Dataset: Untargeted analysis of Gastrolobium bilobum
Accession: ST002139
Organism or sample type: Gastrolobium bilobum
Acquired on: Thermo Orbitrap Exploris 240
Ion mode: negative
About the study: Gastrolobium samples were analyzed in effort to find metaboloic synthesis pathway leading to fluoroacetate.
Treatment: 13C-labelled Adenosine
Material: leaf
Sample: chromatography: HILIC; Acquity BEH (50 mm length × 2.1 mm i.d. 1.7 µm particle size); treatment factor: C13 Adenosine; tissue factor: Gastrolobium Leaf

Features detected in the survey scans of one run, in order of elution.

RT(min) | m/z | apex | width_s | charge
0.02 | 231.9165 | 4.9e4 | 5 | -
0.02 | 203.0738 | 1.2e5 | 3 | -
0.04 | 203.0749 | 1.1e5 | 2 | -
0.05 | 227.0594 | 5.1e4 | 1 | -
0.05 | 225.9781 | 5.4e4 | 8 | -
0.06 | 204.0855 | 6.4e4 | 12 | -
0.09 | 93.0081 | 3.2e5 | 1 | -
0.09 | 215.8768 | 5.8e4 | 8 | -
0.13 | 66.0098 | 6.0e4 | 2 | -
0.13 | 89.0244 | 2.3e5 | 5 | -
0.14 | 120.0316 | 1.3e5 | 3 | -
0.14 | 197.8080 | 1.3e5 | 1 | -
0.14 | 195.8109 | 8.3e4 | 2 | -
0.14 | 199.8050 | 6.0e4 | 1 | -
0.14 | 226.9784 | 9.7e4 | 1 | -
0.14 | 205.8397 | 1.8e5 | 1 | -
0.14 | 207.8367 | 1.5e5 | 1 | -
0.14 | 326.9033 | 1.5e5 | 1 | -
0.14 | 394.8911 | 6.0e4 | 1 | -
0.14 | 340.8364 | 5.6e4 | 1 | -
0.14 | 209.8339 | 5.0e4 | 1 | -
0.15 | 248.9603 | 1.7e5 | 1 | -
0.15 | 349.8672 | 1.4e5 | 2 | 1
0.15 | 336.8588 | 1.1e5 | 1 | -
0.15 | 174.9260 | 1.0e5 | 1 | -
0.15 | 264.9346 | 7.9e4 | 1 | -
0.15 | 147.9470 | 6.7e4 | 1 | -
0.15 | 180.9731 | 1.8e5 | 1 | -
0.15 | 189.9316 | 1.6e5 | 2 | -
0.15 | 593.1222 | 7.4e4 | 1 | -
0.15 | 101.9414 | 7.2e4 | 2 | -
0.15 | 58.6057 | 6.3e4 | 1 | -
0.15 | 683.1731 | 4.6e4 | 1 | -
0.15 | 316.9481 | 4.6e4 | 1 | -
0.15 | 130.9365 | 4.5e4 | 1 | -
0.15 | 93.0078 | 3.4e5 | 1 | -
0.15 | 335.8910 | 2.9e5 | 1 | 1
0.15 | 586.3741 | 2.9e5 | 1 | -
0.15 | 118.9926 | 2.2e5 | 16 | -
0.15 | 543.4419 | 1.9e5 | 1 | 1
0.15 | 223.9086 | 1.5e5 | 1 | -
0.15 | 218.9634 | 1.4e5 | 1 | -
0.15 | 172.9580 | 1.3e5 | 1 | -
0.15 | 239.9031 | 8.7e4 | 3 | -
0.15 | 601.3616 | 8.6e4 | 1 | -
0.15 | 619.3720 | 7.1e4 | 1 | -
0.15 | 385.8735 | 6.4e4 | 1 | -
0.15 | 383.8803 | 5.7e4 | 2 | -
0.15 | 145.9497 | 4.8e4 | 1 | -
0.15 | 65.2653 | 4.7e4 | 1 | -
0.15 | 681.2966 | 4.7e4 | 1 | -
0.15 | 489.3954 | 2.0e5 | 1 | 1
0.15 | 545.2990 | 2.0e5 | 1 | 1
0.15 | 461.1158 | 1.2e5 | 1 | 1
0.15 | 553.2891 | 1.1e5 | 1 | 1
0.15 | 367.9067 | 8.4e4 | 1 | -
0.15 | 331.9326 | 7.9e4 | 1 | -
0.15 | 313.0786 | 7.8e4 | 1 | -
0.15 | 102.9319 | 7.1e4 | 4 | -
0.15 | 491.3745 | 5.8e4 | 1 | -
0.15 | 165.0408 | 5.7e4 | 1 | -
0.15 | 225.8974 | 5.3e4 | 1 | -
0.16 | 250.1449 | 5.3e5 | 1 | 1
0.16 | 487.3794 | 4.9e5 | 1 | 1
0.16 | 116.9285 | 4.4e5 | 1 | -
0.16 | 220.1468 | 3.0e5 | 1 | -
0.16 | 339.2329 | 2.2e5 | 1 | -
0.16 | 602.3689 | 9.3e4 | 1 | -
0.16 | 599.3812 | 7.7e4 | 1 | -
0.16 | 236.9529 | 6.9e4 | 1 | -
0.16 | 241.0491 | 6.8e4 | 1 | -
0.16 | 547.3150 | 5.9e4 | 1 | -
0.16 | 353.2151 | 5.6e4 | 1 | -
0.16 | 276.1605 | 5.1e4 | 1 | -
0.16 | 523.2784 | 4.8e4 | 1 | -
0.16 | 194.9058 | 5.5e5 | 2 | -
0.16 | 191.0561 | 4.0e5 | 1 | -
0.16 | 273.8911 | 2.0e5 | 1 | -
0.16 | 171.9469 | 1.9e5 | 2 | -
0.16 | 68.9957 | 1.5e5 | 5 | -
0.16 | 115.9207 | 1.3e5 | 2 | -
0.16 | 195.9059 | 8.6e4 | 2 | -
0.16 | 630.3872 | 8.6e4 | 1 | -
0.16 | 118.9242 | 8.1e4 | 2 | -
0.16 | 313.0969 | 8.1e4 | 1 | -
0.16 | 315.8932 | 7.4e4 | 2 | -
0.16 | 231.9165 | 6.8e4 | 2 | -
0.16 | 186.9342 | 6.7e4 | 2 | -
0.16 | 521.3555 | 6.6e4 | 1 | -
0.16 | 401.2108 | 6.5e4 | 1 | -
0.16 | 417.2718 | 6.1e4 | 1 | -
0.16 | 359.0841 | 5.2e4 | 1 | -
0.16 | 363.2002 | 5.2e4 | 1 | -
0.16 | 489.2776 | 4.8e5 | 1 | 1
0.16 | 603.3771 | 4.8e5 | 1 | 1
0.16 | 299.9191 | 4.1e5 | 2 | 1
0.16 | 495.3693 | 2.1e5 | 1 | -
0.16 | 148.0545 | 1.1e5 | 1 | -
0.16 | 219.9500 | 1.1e5 | 1 | -
0.16 | 87.0087 | 9.6e4 | 1 | -
0.16 | 148.0502 | 7.8e4 | 1 | -
0.16 | 540.2715 | 7.2e4 | 1 | -
0.16 | 157.9314 | 5.4e4 | 2 | -
0.16 | 395.1898 | 4.8e4 | 1 | -
0.16 | 583.3861 | 4.7e5 | 1 | 1
0.16 | 382.3328 | 4.0e5 | 1 | 1
0.16 | 195.1390 | 2.8e5 | 1 | -
0.16 | 117.0193 | 2.6e5 | 2 | -
0.16 | 580.3390 | 2.4e5 | 1 | 1
0.16 | 412.1922 | 2.4e5 | 1 | -
0.16 | 395.2439 | 2.3e5 | 1 | 1
0.16 | 346.1775 | 1.6e5 | 1 | -
0.16 | 384.1647 | 1.6e5 | 1 | 1
0.16 | 479.3561 | 1.6e5 | 1 | 1
0.16 | 335.1291 | 1.5e5 | 1 | -
0.16 | 528.0880 | 1.5e5 | 1 | -
0.16 | 399.3232 | 1.4e5 | 1 | -
0.16 | 216.0877 | 1.3e5 | 1 | -
0.16 | 277.9079 | 1.3e5 | 1 | -
0.16 | 117.9287 | 1.1e5 | 1 | -
0.16 | 556.4584 | 1.1e5 | 1 | -
0.16 | 564.3446 | 1.0e5 | 1 | 1
0.16 | 338.1611 | 9.9e4 | 1 | -
0.16 | 493.3722 | 9.4e4 | 1 | -
0.16 | 63.0440 | 8.5e4 | 1 | -
0.16 | 264.1606 | 7.9e4 | 1 | -
0.16 | 511.3275 | 7.4e4 | 1 | -
0.16 | 135.0121 | 5.7e4 | 2 | -
0.16 | 281.9500 | 5.5e4 | 3 | -
0.16 | 290.1974 | 5.3e4 | 1 | -
0.17 | 311.1687 | 5.3e5 | 1 | 1
0.17 | 325.1844 | 3.6e5 | 1 | 1
0.17 | 80.9748 | 3.1e5 | 1 | -
0.17 | 101.9337 | 3.0e5 | 3 | -
0.17 | 297.1530 | 2.8e5 | 1 | 1
0.17 | 530.0857 | 1.7e5 | 1 | -
0.17 | 379.1950 | 1.5e5 | 1 | -
0.17 | 289.1809 | 1.5e5 | 1 | -
0.17 | 211.1340 | 1.3e5 | 1 | -
0.17 | 372.3040 | 1.2e5 | 1 | -
0.17 | 393.1964 | 1.2e5 | 1 | -
0.17 | 465.3408 | 1.2e5 | 1 | -
0.17 | 82.9719 | 1.2e5 | 1 | -
0.17 | 60.7801 | 1.1e5 | 1 | -
0.17 | 80.9168 | 1.1e5 | 1 | -
0.17 | 339.2001 | 1.1e5 | 1 | -
0.17 | 596.3340 | 1.1e5 | 1 | -
0.17 | 477.2543 | 1.0e5 | 1 | -
0.17 | 62.9854 | 1.0e5 | 1 | -
0.17 | 305.1508 | 9.7e4 | 1 | -
0.17 | 78.9188 | 9.2e4 | 1 | -
0.17 | 330.1713 | 8.7e4 | 1 | -
0.17 | 305.2155 | 8.5e4 | 2 | -
0.17 | 353.2008 | 7.8e4 | 1 | -
0.17 | 263.1653 | 7.8e4 | 1 | -
0.17 | 99.9258 | 7.7e4 | 3 | -
0.17 | 225.1497 | 6.5e4 | 1 | -
0.17 | 278.1397 | 6.0e4 | 1 | -
0.17 | 187.0612 | 4.8e4 | 2 | -
0.17 | 145.9309 | 4.6e4 | 2 | -
0.17 | 177.0957 | 4.5e4 | 1 | -
0.17 | 329.1774 | 4.5e4 | 1 | -
0.17 | 534.9894 | 2.6e5 | 1 | 1
0.17 | 410.2911 | 2.5e5 | 1 | -
0.17 | 403.3066 | 1.8e5 | 1 | 1
0.17 | 294.1346 | 1.7e5 | 1 | -
0.17 | 383.1905 | 1.5e5 | 1 | -
0.17 | 537.2938 | 1.4e5 | 1 | 1
0.17 | 63.9926 | 1.4e5 | 1 | -
0.17 | 503.0666 | 1.3e5 | 1 | -
0.17 | 98.9392 | 1.3e5 | 3 | -
0.17 | 440.2237 | 1.2e5 | 1 | -
0.17 | 317.1396 | 1.1e5 | 1 | -
0.17 | 265.1479 | 1.1e5 | 2 | -
0.17 | 501.0687 | 1.1e5 | 1 | -
0.17 | 685.2605 | 1.1e5 | 1 | -
0.17 | 165.0191 | 1.0e5 | 2 | -
0.17 | 336.1201 | 1.0e5 | 1 | -
0.17 | 405.2283 | 1.0e5 | 1 | -
0.17 | 191.0198 | 9.3e4 | 2 | -
0.17 | 364.2860 | 8.9e4 | 1 | -
0.17 | 194.0823 | 8.7e4 | 1 | -
0.17 | 303.1600 | 8.5e4 | 1 | -
0.17 | 437.2564 | 8.2e4 | 1 | -
0.17 | 317.2122 | 8.0e4 | 2 | -
0.17 | 187.0976 | 7.8e4 | 2 | -
0.17 | 391.2132 | 7.4e4 | 1 | -
0.17 | 199.0069 | 5.3e4 | 2 | -
0.17 | 60.5581 | 5.1e4 | 1 | -
0.17 | 606.3403 | 4.9e4 | 1 | -
0.17 | 307.1663 | 4.8e4 | 1 | -
0.17 | 341.1786 | 4.8e4 | 1 | -
0.17 | 409.2230 | 4.5e4 | 1 | -
0.17 | 443.3128 | 4.7e5 | 1 | 1
0.17 | 398.3277 | 3.1e5 | 1 | -
0.17 | 297.2436 | 2.7e5 | 1 | 1
0.17 | 377.1967 | 2.7e5 | 1 | -
0.17 | 564.0062 | 2.1e5 | 1 | 1
0.17 | 355.1764 | 1.6e5 | 1 | -
0.17 | 393.2776 | 1.5e5 | 1 | -
0.17 | 277.1843 | 1.4e5 | 2 | -
0.17 | 435.2810 | 1.4e5 | 1 | -
0.17 | 355.1584 | 1.3e5 | 1 | -
0.17 | 400.2626 | 1.2e5 | 1 | -
0.17 | 386.2826 | 1.2e5 | 1 | -
0.17 | 171.0663 | 1.2e5 | 2 | -
0.17 | 280.1191 | 1.1e5 | 1 | -
0.17 | 446.2218 | 1.1e5 | 1 | -
0.17 | 683.2616 | 9.7e4 | 1 | -
0.17 | 540.9825 | 7.8e4 | 1 | -
0.17 | 395.2074 | 7.7e4 | 1 | -
0.17 | 396.3121 | 7.4e4 | 1 | -
0.17 | 419.2034 | 7.2e4 | 1 | -
0.17 | 273.0980 | 6.9e4 | 1 | -
0.17 | 339.2546 | 6.5e4 | 2 | -
0.17 | 296.1504 | 6.1e4 | 1 | -
0.17 | 283.1189 | 5.4e4 | 2 | -
0.17 | 430.3175 | 5.1e5 | 2 | -
0.17 | 397.3074 | 4.4e5 | 1 | 1
0.17 | 433.2840 | 3.4e5 | 1 | -
0.17 | 308.1504 | 3.1e5 | 1 | -
0.17 | 395.2916 | 3.1e5 | 1 | 1
0.17 | 427.2816 | 2.8e5 | 1 | 1
0.17 | 413.3015 | 2.0e5 | 1 | 1
0.17 | 285.9085 | 1.8e5 | 3 | -
0.17 | 341.1972 | 1.6e5 | 1 | -
0.17 | 195.1026 | 1.6e5 | 1 | -
0.17 | 323.2228 | 1.4e5 | 1 | -
0.17 | 235.0725 | 1.4e5 | 1 | -
0.17 | 271.0824 | 1.2e5 | 1 | -
0.17 | 562.0081 | 1.1e5 | 1 | -
0.17 | 387.2868 | 9.3e4 | 1 | -
0.17 | 457.2638 | 8.6e4 | 1 | -
0.17 | 179.0462 | 8.1e4 | 1 | -
0.17 | 280.1556 | 7.6e4 | 2 | -
0.17 | 325.2386 | 7.5e4 | 1 | -
0.17 | 158.9755 | 7.1e4 | 2 | -
0.17 | 397.2054 | 6.7e4 | 1 | -
0.17 | 354.1310 | 6.5e4 | 1 | -
0.17 | 380.2809 | 6.0e4 | 2 | -
0.17 | 441.2976 | 5.9e4 | 1 | -
0.17 | 425.2536 | 5.4e4 | 1 | -
0.17 | 251.1288 | 4.6e4 | 2 | -
0.18 | 460.3029 | 5.4e5 | 1 | 1
0.18 | 325.1660 | 2.1e5 | 1 | 1
0.18 | 420.2885 | 2.0e5 | 2 | -
0.18 | 458.2880 | 1.5e5 | 1 | -
0.18 | 152.0353 | 1.3e5 | 1 | -
0.18 | 167.8367 | 9.2e4 | 2 | -
0.18 | 376.2628 | 9.0e4 | 1 | -
0.18 | 439.3066 | 8.4e4 | 1 | -
0.18 | 469.3171 | 7.5e4 | 1 | -
0.18 | 230.0282 | 6.5e4 | 1 | -
0.18 | 399.2504 | 6.0e4 | 1 | -
0.18 | 302.0884 | 5.8e4 | 1 | -
0.18 | 317.1760 | 4.6e4 | 1 | -
0.18 | 418.2732 | 3.5e5 | 1 | 1
0.18 | 384.2149 | 1.8e5 | 1 | -
0.18 | 403.2814 | 1.8e5 | 1 | -
0.18 | 353.1610 | 1.6e5 | 1 | -
0.18 | 293.1509 | 1.4e5 | 1 | -
0.18 | 385.2348 | 1.1e5 | 1 | -
0.18 | 432.2715 | 8.7e4 | 1 | -
0.18 | 311.1865 | 7.6e4 | 2 | -
0.18 | 444.2968 | 7.2e4 | 1 | -
0.18 | 297.1708 | 7.1e4 | 1 | -
0.18 | 395.1753 | 6.8e4 | 1 | -
0.18 | 185.9473 | 5.5e4 | 4 | -
0.18 | 347.2440 | 4.7e4 | 1 | -
0.18 | 232.0979 | 4.5e4 | 1 | -
0.18 | 412.3069 | 5.6e5 | 1 | -
0.18 | 138.0197 | 3.9e5 | 1 | -
0.18 | 311.2229 | 3.9e5 | 1 | 1
0.18 | 165.0306 | 3.6e5 | 1 | -
0.18 | 501.2689 | 3.4e5 | 1 | 1
0.18 | 311.1502 | 3.0e5 | 1 | -
0.18 | 309.2072 | 2.2e5 | 1 | -
0.18 | 281.1396 | 1.7e5 | 1 | -
0.18 | 411.3480 | 1.7e5 | 1 | 1
0.18 | 297.2072 | 1.7e5 | 1 | -
0.18 | 453.3586 | 1.5e5 | 1 | 1
0.18 | 371.1529 | 1.2e5 | 1 | -
0.18 | 220.0980 | 9.4e4 | 1 | -
0.18 | 399.1844 | 8.9e4 | 1 | -
0.18 | 455.2646 | 8.0e4 | 1 | -
0.18 | 249.9424 | 6.4e4 | 2 | -
0.18 | 426.2863 | 6.0e4 | 1 | -
0.18 | 397.1873 | 5.5e4 | 1 | -
0.18 | 225.0770 | 5.3e4 | 1 | -
0.18 | 387.2513 | 5.2e4 | 1 | -
0.18 | 295.1552 | 5.6e5 | 1 | 1
0.18 | 431.1706 | 4.0e5 | 1 | -
0.18 | 238.0721 | 3.7e5 | 1 | -
0.18 | 473.2827 | 3.6e5 | 1 | 1
0.18 | 385.2961 | 3.4e5 | 1 | 1
0.18 | 421.1420 | 3.0e5 | 1 | -
0.18 | 283.1915 | 2.7e5 | 1 | 1
0.18 | 377.2299 | 1.7e5 | 1 | -
0.18 | 518.2589 | 1.6e5 | 1 | -
0.18 | 269.1759 | 1.5e5 | 1 | -
0.18 | 337.2019 | 1.4e5 | 1 | -
0.18 | 394.2197 | 1.4e5 | 1 | -
0.18 | 341.1608 | 1.3e5 | 1 | -
0.18 | 417.2611 | 1.2e5 | 1 | -
0.18 | 281.1759 | 1.1e5 | 1 | -
0.18 | 285.2435 | 1.1e5 | 1 | -
0.18 | 327.1812 | 1.0e5 | 1 | -
0.18 | 400.2709 | 1.0e5 | 1 | -
0.18 | 423.1386 | 8.3e4 | 1 | -
0.18 | 210.0771 | 7.7e4 | 1 | -
0.18 | 197.0205 | 7.5e4 | 1 | -
0.18 | 491.2405 | 7.0e4 | 1 | -
0.18 | 323.1867 | 6.7e4 | 2 | -
0.18 | 357.2285 | 6.3e4 | 1 | -
0.18 | 251.1654 | 5.9e4 | 1 | -
0.18 | 231.9469 | 5.7e4 | 2 | -
0.18 | 343.2491 | 5.7e4 | 1 | -
0.18 | 327.1449 | 5.4e4 | 2 | -
0.18 | 411.3117 | 4.7e4 | 1 | -
0.18 | 182.0459 | 4.6e4 | 1 | -
0.18 | 240.1606 | 3.3e5 | 1 | -
0.18 | 403.2082 | 2.9e5 | 1 | -
0.18 | 425.3274 | 2.5e5 | 1 | 1
0.18 | 179.0098 | 2.0e5 | 1 | -
0.18 | 255.1603 | 1.8e5 | 1 | -
0.18 | 321.1391 | 1.3e5 | 1 | -
0.18 | 405.2046 | 1.0e5 | 1 | -
0.18 | 434.2143 | 9.1e4 | 1 | -
0.18 | 443.2771 | 9.1e4 | 2 | -
0.18 | 401.2654 | 8.9e4 | 1 | -
0.18 | 267.1604 | 7.8e4 | 2 | -
0.18 | 285.1169 | 7.3e4 | 1 | -
0.18 | 349.8671 | 7.2e4 | 1 | -
0.18 | 169.0506 | 6.6e4 | 1 | -
0.18 | 487.2486 | 6.5e4 | 1 | -
0.18 | 384.2760 | 6.5e4 | 1 | -
0.18 | 325.1293 | 6.3e4 | 1 | -
0.18 | 323.1501 | 6.0e4 | 2 | -
0.18 | 283.1552 | 5.8e4 | 2 | -
0.18 | 267.1239 | 5.4e4 | 3 | -
0.18 | 255.1238 | 5.4e4 | 2 | -
0.18 | 391.2003 | 5.3e4 | 1 | -
0.18 | 333.2073 | 5.0e4 | 2 | -
0.18 | 353.2332 | 4.6e4 | 1 | -
0.19 | 421.1563 | 5.7e5 | 1 | 1
0.19 | 476.2979 | 4.6e5 | 1 | 1
0.19 | 320.1828 | 4.1e5 | 1 | -
0.19 | 274.1772 | 4.1e5 | 1 | 1
0.19 | 433.3280 | 3.8e5 | 1 | 1
0.19 | 418.2198 | 3.2e5 | 1 | 1
0.19 | 416.3384 | 3.0e5 | 1 | -
0.19 | 449.3240 | 2.8e5 | 1 | 1
0.19 | 309.1708 | 2.8e5 | 1 | -
0.19 | 432.3332 | 2.7e5 | 1 | -
0.19 | 299.1501 | 2.1e5 | 1 | 1
0.19 | 241.1446 | 2.0e5 | 1 | -
0.19 | 455.3747 | 1.6e5 | 1 | 1
0.19 | 325.2022 | 1.6e5 | 1 | 1
0.19 | 121.0295 | 1.4e5 | 1 | -
0.19 | 449.2793 | 1.1e5 | 2 | -
0.19 | 406.3093 | 1.1e5 | 1 | -
0.19 | 499.1717 | 9.2e4 | 1 | -
0.19 | 422.3043 | 8.7e4 | 1 | -
0.19 | 401.2298 | 8.5e4 | 1 | -
0.19 | 297.1347 | 5.5e4 | 1 | -
0.19 | 371.2443 | 5.3e4 | 1 | -
0.19 | 451.2747 | 4.9e4 | 2 | -
0.19 | 247.1189 | 4.9e4 | 1 | -
0.19 | 355.2493 | 4.8e4 | 1 | -
0.19 | 400.1979 | 4.5e4 | 1 | -
0.19 | 165.0557 | 3.6e5 | 1 | -
0.19 | 446.3125 | 3.1e5 | 2 | -
0.19 | 200.1040 | 2.2e5 | 1 | -
0.19 | 209.1546 | 2.2e5 | 1 | -
0.19 | 436.2834 | 1.7e5 | 1 | 1
0.19 | 427.3430 | 1.7e5 | 1 | 1
0.19 | 310.1542 | 1.6e5 | 1 | -
0.19 | 254.1398 | 1.1e5 | 1 | -
0.19 | 199.0611 | 9.1e4 | 1 | -
0.19 | 421.2926 | 8.5e4 | 1 | -
0.19 | 447.1660 | 8.0e4 | 1 | -
0.19 | 259.1186 | 7.2e4 | 1 | -
0.19 | 492.2929 | 7.2e4 | 1 | -
0.19 | 422.2859 | 7.0e4 | 2 | -
0.19 | 341.2334 | 6.9e4 | 2 | -
0.19 | 316.1401 | 6.7e4 | 1 | -
0.19 | 227.0545 | 6.2e4 | 3 | -
0.19 | 203.1038 | 5.9e4 | 1 | -
0.19 | 245.0667 | 5.9e4 | 1 | -
0.19 | 233.1030 | 5.7e4 | 1 | -
0.19 | 287.0445 | 5.2e4 | 1 | -
0.19 | 191.9321 | 4.7e4 | 1 | -
0.19 | 101.9833 | 4.6e4 | 1 | -
0.19 | 219.0985 | 5.3e5 | 1 | -
0.19 | 463.3026 | 4.6e5 | 1 | 1
0.19 | 99.0199 | 2.2e5 | 1 | -
0.19 | 356.1715 | 1.3e5 | 1 | -
0.19 | 327.1605 | 1.0e5 | 1 | -
0.19 | 231.0510 | 8.7e4 | 1 | -
0.19 | 209.0699 | 6.1e4 | 1 | -
